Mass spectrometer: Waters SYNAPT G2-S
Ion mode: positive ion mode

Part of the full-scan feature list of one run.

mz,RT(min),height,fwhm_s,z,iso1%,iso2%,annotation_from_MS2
171.1491,0.63,2.2e3,24,-,-,-,
104.1077,0.71,1.0e5,17,-,-,-,
118.0868,0.77,4.2e5,17,-,-,-,
381.0786,0.77,4.1e4,20,-,-,-,
365.1047,0.77,3.1e4,20,-,-,-,
116.0711,0.77,1.2e4,17,-,-,-,
156.0426,0.77,5.2e3,29,-,-,-,
144.1024,0.85,2.1e4,25,-,-,-,
130.0865,0.85,2.7e3,22,-,-,-,
229.1547,0.91,4.3e3,25,-,-,-,
223.0344,0.91,3.6e3,12,-,-,-,
166.0863,0.91,2.6e3,12,-,-,-,
134.0806,0.91,2.1e3,17,-,-,-,
181.0095,0.91,2.0e3,15,-,-,-,
215.9718,0.99,2.7e3,20,-,-,-,
133.0326,0.99,2.6e3,15,-,-,-,
153.0413,1.05,9.8e4,20,1,6,-,
136.0148,1.05,2.2e4,20,1,6,-,
110.0355,1.05,1.9e4,20,-,-,-,
133.9667,1.05,7.8e3,17,-,-,-,
177.9927,1.05,7.5e3,17,-,-,-,
205.9874,1.05,7.4e3,17,-,-,-,
112.9564,1.05,7.0e3,17,-,-,-,
130.9672,1.05,6.5e3,17,1,12,-,
128.9865,1.05,5.6e3,17,-,-,-,
233.9823,1.05,4.9e3,17,-,-,-,
307.0834,1.05,4.5e3,25,2,25,-,
173.0126,1.05,4.1e3,17,-,-,-,
161.9615,1.05,3.9e3,17,-,-,-,
110.9762,1.05,3.9e3,20,-,-,-,
219.0176,1.05,3.7e3,17,-,-,-,
115.9563,1.05,3.1e3,17,-,-,-,
191.9732,1.05,3.0e3,17,-,-,-,
207.9680,1.05,2.5e3,12,-,-,-,
174.9926,1.05,2.3e3,20,-,-,-,
295.0660,1.05,2.1e3,17,-,-,-,
355.0736,1.05,2.1e3,25,-,-,-,
136.0764,1.11,1.5e4,15,1,13,-,
119.0497,1.11,8.7e3,15,-,-,-,
165.0551,1.11,7.3e3,15,-,-,-,
147.0446,1.11,5.8e3,15,1,14,-,
123.0440,1.11,4.6e3,15,-,-,-,
182.0816,1.11,3.7e3,15,-,-,-,
388.0196,1.11,2.7e3,15,-,-,-,
373.0556,1.11,2.4e3,15,-,-,-,
123.0561,1.19,5.2e5,17,1,6,-,
267.0586,1.19,2.3e4,17,1,12,-,
113.0352,1.19,5.7e3,17,-,-,-,
106.0293,1.19,3.9e3,17,-,-,-,
238.9745,1.19,3.3e3,17,-,-,-,
150.9818,1.19,3.3e3,17,-,-,-,
225.9676,1.19,2.7e3,20,-,-,-,
329.0291,1.19,2.5e3,17,-,-,-,
315.9986,1.19,2.5e3,17,-,-,-,
176.0664,1.32,3.4e3,17,-,-,-,
156.9814,1.32,2.8e3,17,-,-,-,
195.0037,1.32,2.3e3,37,-,-,-,
209.9279,1.38,2.6e3,57,-,-,-,
276.1444,1.38,2.5e3,12,-,-,-,
136.0403,1.46,2.4e3,17,-,-,-,
137.0465,1.52,5.6e5,17,1,5,-,
291.0700,1.52,6.7e4,17,1,12,1,
159.0285,1.52,2.5e4,17,1,5,-,
559.1495,1.52,1.8e4,17,1,27,-,C20H24N8NaO10+
119.0359,1.52,1.5e4,17,1,5,-,
110.0356,1.52,1.3e4,17,-,-,-,
307.0435,1.52,7.7e3,20,1,11,11,
152.0572,1.52,7.4e3,17,-,-,-,
220.9986,1.52,6.2e3,17,-,-,-,
262.9860,1.52,6.1e3,17,-,-,-,
218.1392,1.52,5.2e3,17,-,-,-,
191.9735,1.52,4.7e3,17,-,-,-,
249.9788,1.52,4.7e3,17,-,-,-,
174.9933,1.52,4.2e3,17,-,-,-,
313.0520,1.52,3.8e3,20,-,-,-,
153.0664,1.52,3.2e3,20,-,-,-,
321.9993,1.52,2.8e3,17,-,-,-,
353.0402,1.52,2.5e3,17,-,-,-,
140.0689,1.58,4.6e3,48,-,-,-,
160.0762,1.66,3.8e3,16,-,-,-,
136.0624,1.72,2.3e4,13,1,6,-,
268.1043,1.72,1.6e4,13,-,-,-,
262.1649,1.72,8.3e3,16,-,-,-,
151.9227,1.72,3.6e3,65,1,10,-,
192.9490,1.72,2.2e3,53,-,-,-,
188.0711,1.79,3.0e4,36,1,14,-,
146.0608,1.79,1.5e4,36,-,-,-,
144.0814,1.79,5.0e3,41,-,-,-,
478.1078,1.79,3.5e3,13,-,-,-,
181.9332,1.79,2.1e3,48,-,-,-,
194.1174,1.79,2.1e3,16,-,-,-,
261.1304,1.85,9.9e3,37,-,-,-,
153.0415,1.85,8.9e3,13,-,-,-,
173.0795,1.85,3.7e3,25,-,-,-,
120.0815,1.93,9.2e5,15,1,8,-,
103.0549,1.93,1.0e5,15,-,-,-,
166.0865,1.93,5.9e4,15,-,-,-,Phenylalanine; C9H11NO2 [M+H]+
118.0657,1.93,2.5e4,15,1,8,-,
250.0934,1.93,2.0e4,15,-,-,-,
290.1598,1.93,9.3e3,20,-,-,-,
245.0997,1.93,5.4e3,12,-,-,-,
186.1057,1.93,3.2e3,20,-,-,-,
217.1049,1.99,3.9e4,17,-,-,-,
155.0032,1.99,8.8e3,25,-,-,-,
302.1959,1.99,3.7e3,12,-,-,-,
202.1079,1.99,2.0e3,12,-,-,-,
229.1545,2.05,1.7e4,15,-,-,-,
133.0767,2.05,9.4e3,12,-,-,-,
116.0712,2.05,9.2e3,15,-,-,-,
136.9317,2.05,3.0e3,15,-,-,-,
227.0904,2.05,2.5e3,15,-,-,-,
316.2115,2.13,5.4e4,20,1,19,-,
188.0710,2.13,4.0e4,12,1,13,-,
146.0608,2.13,1.9e4,12,-,-,-,
231.1201,2.13,4.7e3,20,-,-,-,
216.1231,2.13,2.8e3,15,-,-,-,
321.1513,2.13,2.6e3,12,-,-,-,
157.0838,2.13,2.1e3,17,-,-,-,
305.1570,2.19,1.4e5,17,-,-,-,
195.0365,2.19,3.2e4,17,-,-,-,
116.9688,2.19,1.0e4,17,-,-,-,
291.1631,2.19,6.9e3,13,-,-,-,
300.1977,2.19,4.9e3,13,-,-,-,
263.1387,2.19,3.8e3,20,1,19,-,
359.1307,2.19,3.6e3,13,-,-,-,
193.1384,2.19,3.4e3,25,-,-,-,
514.2862,2.19,2.1e3,17,-,-,-,
349.1831,2.27,2.5e5,12,-,-,-,
301.1189,2.27,3.7e4,12,-,-,-,
327.2013,2.27,1.6e4,12,-,-,-,
133.0866,2.27,4.0e3,22,-,-,-,
177.1125,2.27,2.5e3,17,-,-,-,
144.0832,2.33,9.5e3,17,-,-,-,
461.2528,2.33,5.0e3,12,-,-,-,
319.1743,2.33,3.1e3,20,-,-,-,
437.2349,2.47,2.6e5,12,1,17,-,
179.0640,2.47,4.9e4,17,-,-,-,
415.2530,2.47,2.6e4,12,-,-,-,
215.1255,2.47,8.2e3,17,1,8,-,
416.2268,2.47,6.1e3,15,-,-,-,
289.1610,2.47,2.9e3,20,-,-,-,
234.1498,2.47,2.0e3,25,-,-,-,
459.2788,2.61,2.2e4,12,-,-,-,
428.1886,2.61,6.4e3,12,-,-,-,
527.2915,2.66,3.9e3,12,-,-,-,
525.2865,2.74,7.6e4,17,-,-,-,
569.3132,2.94,6.2e4,12,-,-,-,
316.2119,3.00,3.3e4,12,-,-,-,
250.1545,3.08,1.7e4,25,-,-,-,
225.1102,3.08,2.2e3,40,-,-,-,
613.3391,3.21,4.6e4,12,-,-,-,
120.0816,3.27,3.4e3,25,-,-,-,
191.9405,3.35,3.3e3,311,-,-,-,
149.0717,3.41,1.7e4,12,-,-,-,
340.1782,3.47,7.0e4,12,-,-,-,
657.3660,3.47,4.0e4,12,-,-,-,
239.0894,3.47,5.6e3,15,-,-,-,
141.9592,3.47,2.1e3,325,-,-,-,
273.1674,3.55,5.2e3,20,1,13,-,
229.1417,3.61,3.6e3,25,1,9,-,
165.0485,3.74,6.1e3,16,-,-,-,
362.1908,3.82,7.3e4,12,2,33,-,
384.2039,4.21,5.5e4,13,-,-,-,
241.0686,4.21,2.8e4,16,-,-,-,
243.0880,4.21,9.5e3,16,-,-,-,
185.1155,4.21,5.4e3,16,-,-,-,
179.0641,4.35,4.3e3,25,-,-,-,
167.9176,4.35,3.7e3,251,-,-,-,
193.1203,4.49,3.0e3,13,-,-,-,
406.2167,4.68,3.2e4,16,2,39,-,
236.9389,4.68,3.3e3,234,-,-,-,
290.8582,4.68,2.4e3,234,1,27,-,
245.8946,4.82,3.7e3,279,-,-,-,
137.9881,4.87,1.1e4,303,-,-,-,
195.9125,4.87,1.0e4,294,-,-,-,
126.9721,4.87,2.7e3,263,-,-,-,
113.9643,5.01,1.2e4,353,-,-,-,
229.1416,5.15,6.8e3,13,-,-,-,
250.9000,5.15,2.7e3,286,-,-,-,
158.9619,5.23,2.3e3,275,-,-,-,
428.2296,5.28,3.5e4,16,1,11,-,
190.9335,5.28,9.4e3,286,-,-,-,
218.9283,5.42,3.5e3,251,-,-,-,
268.9105,5.48,8.1e3,287,-,-,-,
208.9441,5.56,4.2e3,239,-,-,-,
755.3696,5.56,3.2e3,16,-,-,-,
233.0788,5.70,5.6e3,15,-,-,-,
715.1997,5.95,4.2e3,22,-,-,-,
715.0337,5.95,2.4e3,17,3,93,-,
496.2712,6.29,8.7e3,21,-,-,-,
847.5166,6.29,2.3e3,21,-,-,-,
462.3918,6.37,3.1e3,22,-,-,-,
780.5498,6.43,8.1e3,30,1,54,-,
756.5514,6.43,7.6e3,30,1,39,-,
478.3278,6.43,6.9e3,26,1,27,-,
738.5042,6.52,1.1e4,35,1,48,-,
762.5037,6.52,6.5e3,30,1,47,-,
788.5157,6.52,5.7e3,35,1,40,-,
401.7374,6.52,4.8e3,52,2,48,-,
740.5172,6.52,4.6e3,52,-,-,-,
785.5752,6.52,2.8e3,25,-,-,-,
778.5312,6.52,2.3e3,26,-,-,-,
597.4858,6.52,2.0e3,42,-,-,-,
806.5664,6.58,6.8e4,30,1,50,-,PC 38:6; C46H80NO8P [M+H]+
804.5487,6.58,2.6e4,25,1,49,-,
828.5490,6.58,2.6e4,25,1,54,-,
832.5812,6.58,8.4e3,35,1,44,-,
781.5505,6.58,3.0e3,33,-,-,-,
480.2772,6.66,5.5e5,16,1,27,8,
462.2667,6.66,2.6e5,16,1,28,9,
538.2798,6.66,2.3e5,21,1,27,-,
554.2455,6.66,6.3e4,16,1,32,10,
560.2617,6.66,4.6e4,26,1,31,-,
499.2906,6.66,3.7e4,21,-,-,-,
337.2526,6.66,3.3e4,16,1,25,-,
569.2097,6.66,2.8e4,21,-,-,-,
520.2689,6.66,2.7e4,16,-,-,-,
572.2171,6.66,2.0e4,21,-,-,-,
355.2627,6.66,1.9e4,16,-,-,-,
450.2669,6.66,1.4e4,16,-,-,-,
502.2586,6.66,1.4e4,21,-,-,-,
574.2152,6.66,1.0e4,16,1,34,-,
126.0226,6.66,1.0e4,16,-,-,-,
319.2413,6.66,8.8e3,16,-,-,-,
571.2148,6.66,7.6e3,21,-,-,-,
811.8889,6.66,7.5e3,21,-,-,-,
785.4351,6.66,4.0e3,16,-,-,-,
534.2487,6.66,3.6e3,21,-,-,-,
533.1871,6.66,3.0e3,16,-,-,-,
567.2110,6.66,2.5e3,21,-,-,-,
458.3618,6.72,5.1e3,21,-,-,-,
496.2722,6.78,1.6e5,16,1,29,-,
536.2643,6.78,1.0e5,16,1,29,-,
478.2616,6.78,5.7e4,16,1,27,-,
514.2825,6.78,5.1e4,12,-,-,-,
460.2514,6.78,3.2e4,16,1,32,-,C26H38NO4S+
558.2462,6.78,3.1e4,21,1,26,-,
552.2303,6.78,2.8e4,17,1,28,-,
335.2367,6.78,1.4e4,25,-,-,-,
407.2043,6.78,7.5e3,26,1,21,-,
568.2004,6.78,7.3e3,17,-,-,-,
353.2475,6.78,7.3e3,21,-,-,-,
267.6138,6.78,3.5e3,12,-,-,-,
550.1893,6.78,3.3e3,12,-,-,-,
503.2994,6.87,8.2e3,30,-,-,-,
567.1941,6.87,7.5e3,17,-,-,-,
485.2884,6.87,5.3e3,17,-,-,-,
525.2819,6.87,4.4e3,17,-,-,-,
441.2987,6.87,2.9e3,43,-,-,-,
518.2540,6.93,1.7e4,21,1,30,-,
513.3179,6.93,4.7e3,14,-,-,-,
483.2727,6.93,2.7e3,71,-,-,-,
213.1467,7.01,2.3e4,13,-,-,-,
373.2557,7.01,4.2e3,21,-,-,-,
461.2901,7.07,4.5e4,17,-,-,-,
489.3201,7.15,5.9e4,12,1,30,-,
471.3090,7.15,3.0e4,12,1,34,-,
435.2889,7.15,1.4e4,21,-,-,-,
417.2810,7.15,1.4e4,21,1,25,-,
453.2989,7.15,1.1e4,26,-,-,-,
427.3198,7.15,9.3e3,29,-,-,-,
461.3082,7.15,5.7e3,25,-,-,-,
407.2933,7.15,4.6e3,26,-,-,-,
549.3588,7.15,4.1e3,21,-,-,-,
177.1279,7.15,2.1e3,38,-,-,-,
221.1151,7.21,6.0e4,17,-,-,-,
511.3019,7.21,4.9e4,12,1,32,-,
261.1095,7.21,3.6e4,17,1,14,-,
391.2084,7.21,3.5e4,17,1,20,-,
759.4261,7.21,1.8e4,21,-,-,-,
505.3336,7.21,6.5e3,25,1,26,-,
395.2415,7.21,5.2e3,29,-,-,-,
671.3382,7.21,4.6e3,25,-,-,-,
425.3043,7.21,3.0e3,43,-,-,-,
423.2885,7.21,2.3e3,38,-,-,-,
355.2630,7.27,5.3e5,12,1,23,-,
373.2733,7.27,3.7e5,12,1,23,-,
431.2761,7.27,2.9e5,16,1,24,-,
337.2524,7.27,8.1e4,16,1,25,4,
353.2470,7.27,6.6e4,16,-,-,-,
371.2576,7.27,2.5e4,16,-,-,-,
319.2418,7.27,2.2e4,16,1,27,-,
389.2680,7.27,2.1e4,25,-,-,-,
335.2370,7.27,2.1e4,21,-,-,-,
159.1172,7.27,1.8e4,16,-,-,-,
375.2138,7.27,1.3e4,26,1,21,-,
405.1875,7.27,1.2e4,21,-,-,-,
199.1485,7.27,9.3e3,16,-,-,-,
128.0625,7.27,9.0e3,16,-,-,-,
145.1016,7.27,8.1e3,16,-,-,-,
173.1328,7.27,7.5e3,21,-,-,-,
213.1636,7.27,6.5e3,16,-,-,-,
209.1325,7.27,6.4e3,30,-,-,-,
185.1328,7.27,6.0e3,30,-,-,-,
161.1332,7.27,5.9e3,16,-,-,-,
141.0703,7.27,5.8e3,25,-,-,-,
131.0860,7.27,5.2e3,16,-,-,-,
157.1017,7.27,5.2e3,21,-,-,-,
377.2288,7.27,5.2e3,16,-,-,-,
255.2107,7.27,5.0e3,16,-,-,-,
165.0705,7.27,4.5e3,25,-,-,-,
143.0860,7.27,4.3e3,16,-,-,-,
241.1953,7.27,4.3e3,16,-,-,-,
227.1430,7.27,4.2e3,25,-,-,-,
487.3031,7.27,4.2e3,34,1,33,-,
169.1016,7.27,4.2e3,16,-,-,-,
147.1174,7.27,4.2e3,16,-,-,-,
423.1990,7.27,4.1e3,25,-,-,-,
115.0549,7.27,4.1e3,25,-,-,-,
171.1172,7.27,4.1e3,34,-,-,-,
129.0696,7.27,3.9e3,16,-,-,-,
197.1325,7.27,3.9e3,21,-,-,-,
155.0856,7.27,3.9e3,25,-,-,-,
183.1171,7.27,3.8e3,38,-,-,-,
211.1481,7.27,3.7e3,30,-,-,-,
223.1483,7.27,3.7e3,21,-,-,-,
119.0863,7.27,3.5e3,38,-,-,-,
227.1793,7.27,3.5e3,16,-,-,-,
175.1486,7.27,3.4e3,33,-,-,-,
247.1691,7.27,3.4e3,29,-,-,-,
152.0625,7.27,3.3e3,25,-,-,-,
133.1016,7.27,3.2e3,34,-,-,-,
309.2040,7.27,3.2e3,21,-,-,-,
105.0706,7.27,3.2e3,16,-,-,-,
263.1633,7.27,3.1e3,64,-,-,-,
225.1643,7.27,3.1e3,16,-,-,-,
153.0699,7.27,3.1e3,25,-,-,-,
142.0781,7.27,3.0e3,33,-,-,-,
118.0656,7.27,3.0e3,21,-,-,-,
117.0707,7.27,2.8e3,43,-,-,-,
239.1802,7.27,2.7e3,21,-,-,-,
215.1798,7.27,2.7e3,37,-,-,-,
259.1693,7.27,2.6e3,37,-,-,-,
301.2155,7.27,2.6e3,26,-,-,-,
195.1168,7.27,2.6e3,21,-,-,-,
235.1700,7.27,2.4e3,29,-,-,-,
179.0853,7.27,2.4e3,25,-,-,-,
237.1636,7.27,2.3e3,16,-,-,-,
273.1847,7.27,2.3e3,33,-,-,-,
178.0780,7.27,2.3e3,21,-,-,-,
299.2006,7.27,2.2e3,30,-,-,-,
241.1590,7.27,2.2e3,25,-,-,-,
149.1329,7.27,2.1e3,42,-,-,-,
135.1176,7.27,2.1e3,38,-,-,-,
253.1949,7.27,2.0e3,42,-,-,-,
464.2797,7.36,4.9e4,34,1,22,5,
522.2838,7.36,8.3e3,29,1,29,-,
485.2513,7.36,4.2e3,21,-,-,-,
463.3037,7.36,4.1e3,21,-,-,-,
509.2851,7.36,3.6e3,42,-,-,-,
544.2659,7.36,3.3e3,33,-,-,-,
486.2631,7.36,2.7e3,30,-,-,-,
498.2871,7.42,3.5e4,34,1,34,11,
554.2457,7.42,2.6e4,38,1,32,-,
520.2689,7.42,1.3e4,34,1,29,-,
413.2655,7.42,7.4e3,38,1,25,-,
281.1733,7.42,6.9e3,26,-,-,-,
457.3295,7.42,6.7e3,17,-,-,-,
570.2162,7.42,6.1e3,30,1,39,-,
359.2194,7.42,5.8e3,25,-,-,-,
250.6106,7.42,5.8e3,25,2,34,-,
569.2103,7.42,5.1e3,33,-,-,-,
259.5968,7.42,4.3e3,30,2,35,-,
484.2484,7.42,3.8e3,30,-,-,-,
427.2838,7.42,2.6e3,21,-,-,-,
552.2033,7.42,2.3e3,33,-,-,-,
279.1099,7.42,2.3e3,25,-,-,-,
395.2550,7.42,2.0e3,25,-,-,-,
462.2665,7.50,2.9e5,34,1,26,-,
480.2768,7.50,1.1e5,34,1,27,7,
538.2794,7.50,7.6e4,34,1,29,10,
473.3248,7.50,5.1e4,17,-,-,-,
455.3144,7.50,4.5e4,17,-,-,-,
560.2615,7.50,2.9e4,34,1,29,-,
437.3040,7.50,2.5e4,26,-,-,-,
495.3070,7.50,1.6e4,14,-,-,-,
572.2168,7.50,1.5e4,30,1,30,50,
467.3142,7.50,1.2e4,22,-,-,-,
439.3190,7.50,9.3e3,17,1,31,-,
485.3246,7.50,8.6e3,21,-,-,-,
516.2979,7.50,7.1e3,30,1,29,-,
280.1100,7.50,6.9e3,22,2,38,-,
502.2593,7.50,4.8e3,34,-,-,-,
421.3087,7.50,3.8e3,22,-,-,-,
245.1536,7.50,3.8e3,42,-,-,-,
465.2650,7.50,3.6e3,30,-,-,-,
187.1486,7.50,3.5e3,30,-,-,-,
576.2335,7.50,3.3e3,26,-,-,-,
429.2985,7.50,3.2e3,30,-,-,-,
281.1078,7.50,3.0e3,33,-,-,-,
201.1642,7.50,3.0e3,47,-,-,-,
249.1473,7.50,2.7e3,17,-,-,-,
247.1325,7.50,2.5e3,17,-,-,-,
191.1433,7.50,2.2e3,34,-,-,-,
277.1409,7.56,8.4e3,26,-,-,-,
233.1533,7.56,3.2e3,21,-,-,-,
289.1773,7.56,2.8e3,21,-,-,-,
417.1874,7.56,2.1e3,50,-,-,-,
279.1559,7.64,1.0e4,16,-,-,-,
405.1870,7.64,8.3e3,16,-,-,-,
